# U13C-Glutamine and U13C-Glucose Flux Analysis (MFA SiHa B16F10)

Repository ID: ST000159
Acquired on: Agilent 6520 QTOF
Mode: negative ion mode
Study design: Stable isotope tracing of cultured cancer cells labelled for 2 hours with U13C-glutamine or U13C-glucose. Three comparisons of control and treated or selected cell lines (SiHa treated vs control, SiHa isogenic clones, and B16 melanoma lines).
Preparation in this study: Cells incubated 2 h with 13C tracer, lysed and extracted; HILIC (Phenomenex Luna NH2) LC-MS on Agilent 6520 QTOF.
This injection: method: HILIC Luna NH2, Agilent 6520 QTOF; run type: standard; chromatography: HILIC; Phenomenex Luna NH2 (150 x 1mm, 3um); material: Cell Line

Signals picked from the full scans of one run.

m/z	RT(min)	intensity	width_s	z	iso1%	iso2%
465.161	9.00	1.5e3	21	-	-	-
235.178	9.00	1.3e3	15	-	-	-
332.270	9.01	9.2e2	40	-	-	-
325.030	9.03	1.2e3	6	-	-	-
176.929	9.03	8.1e2	32	-	-	-
233.044	9.05	1.8e3	26	-	-	-
194.937	9.06	1.8e3	47	-	-	-
352.856	9.06	7.4e2	32	-	-	-
599.235	9.08	1.2e3	51	-	-	-
327.025	9.08	8.7e2	9	-	-	-
93.034	9.13	8.5e2	12	-	-	-
319.144	9.13	7.9e2	13	-	-	-
177.043	9.15	1.6e3	15	-	-	-
286.099	9.15	7.6e2	20	-	-	-
150.933	9.18	8.7e2	10	-	-	-
417.073	9.20	1.8e3	80	-	-	-
263.007	9.20	1.3e3	17	-	-	-
465.160	9.23	1.5e3	5	-	-	-
326.027	9.23	1.2e3	17	-	-	-
186.972	9.23	9.9e2	24	-	-	-
327.030	9.23	7.8e2	6	-	-	-
289.058	9.25	1.7e3	22	-	-	-
199.172	9.25	9.0e2	11	-	-	-
339.035	9.25	7.7e2	59	-	-	-
254.958	9.26	9.0e2	42	-	-	-
289.062	9.28	1.5e3	24	-	-	-
291.101	9.28	1.0e3	53	-	-	-
138.019	9.28	8.9e2	23	-	-	-
327.025	9.28	7.3e2	6	-	-	-
146.026	9.30	1.1e3	13	-	-	-
334.143	9.31	1.1e3	71	-	-	-
332.269	9.35	8.4e2	56	-	-	-
361.186	9.35	7.9e2	32	-	-	-
276.097	9.40	8.5e2	19	-	-	-
519.109	9.41	7.3e2	12	-	-	-
263.004	9.43	1.4e3	21	-	-	-
209.066	9.43	1.0e3	29	-	-	-
465.164	9.45	1.5e3	7	-	-	-
176.926	9.45	8.3e2	18	-	-	-
286.102	9.45	7.7e2	6	-	-	-
285.047	9.46	1.2e3	13	-	-	-
176.929	9.46	7.9e2	14	-	-	-
386.815	9.46	7.4e2	18	-	-	-
329.093	9.48	9.3e2	87	-	-	-
235.180	9.50	1.3e3	45	-	-	-
327.027	9.51	9.6e2	20	-	-	-
345.089	9.53	1.0e3	5	-	-	-
318.147	9.53	9.7e2	12	-	-	-
599.227	9.53	9.0e2	10	-	-	-
277.122	9.53	7.6e2	13	-	-	-
225.079	9.55	7.7e2	29	-	-	-
465.171	9.56	1.3e3	11	-	-	-
233.925	9.56	1.1e3	14	-	-	-
345.096	9.58	9.5e2	9	-	-	-
171.138	9.60	1.2e3	84	-	-	-
93.035	9.60	9.5e2	22	-	-	-
330.989	9.61	8.4e2	29	-	-	-
263.006	9.63	1.4e3	24	-	-	-
156.947	9.63	1.4e3	110	-	-	-
274.055	9.63	1.1e3	19	-	-	-
326.030	9.68	1.3e3	16	-	-	-
192.069	9.73	1.2e3	86	-	-	-
234.922	9.73	1.2e3	77	-	-	-
235.181	9.75	1.1e3	28	-	-	-
248.045	9.75	8.6e2	23	-	-	-
272.100	9.75	8.4e2	31	-	-	-
119.975	9.75	8.1e2	17	-	-	-
194.940	9.80	1.7e3	5	-	-	-
599.232	9.80	9.7e2	39	-	-	-
277.119	9.80	7.6e2	9	-	-	-
1041.048	9.81	9.5e2	8	-	-	-
958.971	9.83	8.9e2	36	-	-	-
156.949	9.85	1.4e3	12	-	-	-
289.064	9.85	1.3e3	7	-	-	-
138.021	9.85	7.4e2	12	-	-	-
345.091	9.86	1.3e3	20	-	-	-
177.038	9.88	1.4e3	13	-	-	-
465.157	9.88	1.1e3	6	-	-	-
122.968	9.88	8.0e2	53	-	-	-
635.204	9.88	7.3e2	23	-	-	-
367.243	9.90	8.3e2	50	-	-	-
288.066	9.93	9.2e2	8	-	-	-
367.240	9.93	7.3e2	7	-	-	-
258.920	9.95	1.1e3	27	-	-	-
156.947	9.98	1.2e3	10	-	-	-
406.162	10.00	1.2e3	8	-	-	-
326.027	10.01	1.1e3	32	-	-	-
304.060	10.01	1.0e3	31	-	-	-
1030.014	10.01	7.6e2	23	-	-	-
263.008	10.03	1.3e3	9	-	-	-
345.088	10.03	1.1e3	8	-	-	-
176.929	10.03	9.1e2	8	-	-	-
289.061	10.06	1.6e3	43	-	-	-
958.964	10.08	9.3e2	17	-	-	-
288.067	10.10	7.6e2	12	-	-	-
128.036	10.11	9.7e2	16	-	-	-
241.214	10.11	7.8e2	29	-	-	-
635.203	10.13	7.8e2	7	-	-	-
211.073	10.15	1.3e3	16	-	-	-
406.158	10.16	1.1e3	13	-	-	-
